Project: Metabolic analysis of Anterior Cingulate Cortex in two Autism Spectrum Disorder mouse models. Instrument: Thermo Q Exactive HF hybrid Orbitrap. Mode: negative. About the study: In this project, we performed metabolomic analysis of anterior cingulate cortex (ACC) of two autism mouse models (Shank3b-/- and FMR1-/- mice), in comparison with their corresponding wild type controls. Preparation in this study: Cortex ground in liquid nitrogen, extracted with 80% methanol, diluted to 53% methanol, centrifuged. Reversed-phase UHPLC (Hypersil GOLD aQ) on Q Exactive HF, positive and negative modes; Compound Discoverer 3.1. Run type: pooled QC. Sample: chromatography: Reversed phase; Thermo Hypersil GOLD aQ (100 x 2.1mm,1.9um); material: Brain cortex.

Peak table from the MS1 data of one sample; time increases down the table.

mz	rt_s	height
149.0245	890	2.1e5
431.1549	890	1.9e5
489.2474	890	1.6e5
148.0283	890	1.6e5
375.2367	890	1.6e5
275.0575	890	1.5e5
443.2476	890	1.4e5
304.0532	890	1.3e5
487.2552	890	1.2e5
243.9582	890	1.2e5
217.8543	890	1.1e5
162.9348	890	1.1e5
119.5744	890	9.8e4
430.1590	890	9.4e4
205.9429	890	8.9e4
419.2447	891	1.6e5
488.1796	891	1.4e5
230.8696	891	1.0e5
501.2684	891	1.0e5
391.2883	891	8.9e4
315.2546	892	1.6e5
355.3225	893	7.4e5
372.2621	893	8.4e4
435.2738	893	2.7e5
373.2580	893	2.1e5
313.2215	893	2.0e5
463.3288	893	2.0e5
167.0194	893	1.9e5
411.2541	893	1.4e5
434.2775	893	1.1e5
206.9812	893	9.6e4
379.2156	894	4.9e5
349.2243	894	3.8e5
254.2498	894	2.6e5
394.2342	894	2.4e5
431.3176	894	1.8e5
201.9580	894	1.6e5
395.2056	894	1.5e5
473.1528	894	1.4e5
200.9897	894	1.4e5
207.9791	894	1.3e5
311.2597	894	1.1e5
174.9344	894	1.1e5
383.2215	894	8.7e4
489.2786	895	4.5e5
506.3264	895	3.9e5
509.2896	895	2.9e5
152.9963	895	2.4e5
392.2351	895	2.1e5
181.0350	895	2.0e5
461.2695	895	8.2e4
346.2477	896	4.1e5
287.2221	896	2.7e5
438.2697	896	1.2e5
425.2203	896	9.6e4
338.2706	896	2.5e5
238.9696	896	1.3e5
423.3491	896	1.2e5
223.0072	896	9.1e4
141.0926	896	8.6e4
243.2152	897	1.1e6
393.2315	897	1.0e6
337.2045	897	5.2e5
466.2950	897	2.7e5
333.2280	897	2.1e5
473.2074	897	1.6e5
439.2377	897	1.4e5
487.1688	897	1.3e5
207.0315	897	1.3e5
260.0003	897	9.2e4
324.2918	897	5.0e5
239.0607	897	4.1e5
353.2164	897	2.5e5
359.2650	897	2.2e5
315.0763	897	1.9e5
134.9931	897	1.6e5
380.2172	897	1.5e5
358.2429	897	1.5e5
451.2547	897	1.3e5
370.2969	897	1.3e5
350.2265	897	1.1e5
193.0157	897	1.1e5
153.0038	897	8.9e4
165.0414	898	6.1e5
411.2739	898	3.3e5
105.0176	898	2.3e5
421.1369	898	1.7e5
313.0797	898	1.1e6
365.2367	898	6.3e5
297.0472	898	1.9e5
387.2526	898	1.6e5
398.2292	899	3.9e5
374.2771	899	3.1e5
433.3331	899	2.9e5
203.0945	899	2.2e5
179.1082	899	1.9e5
111.0204	899	1.2e5
254.0012	899	1.2e6
256.4724	899	1.2e6
316.2552	899	1.1e6
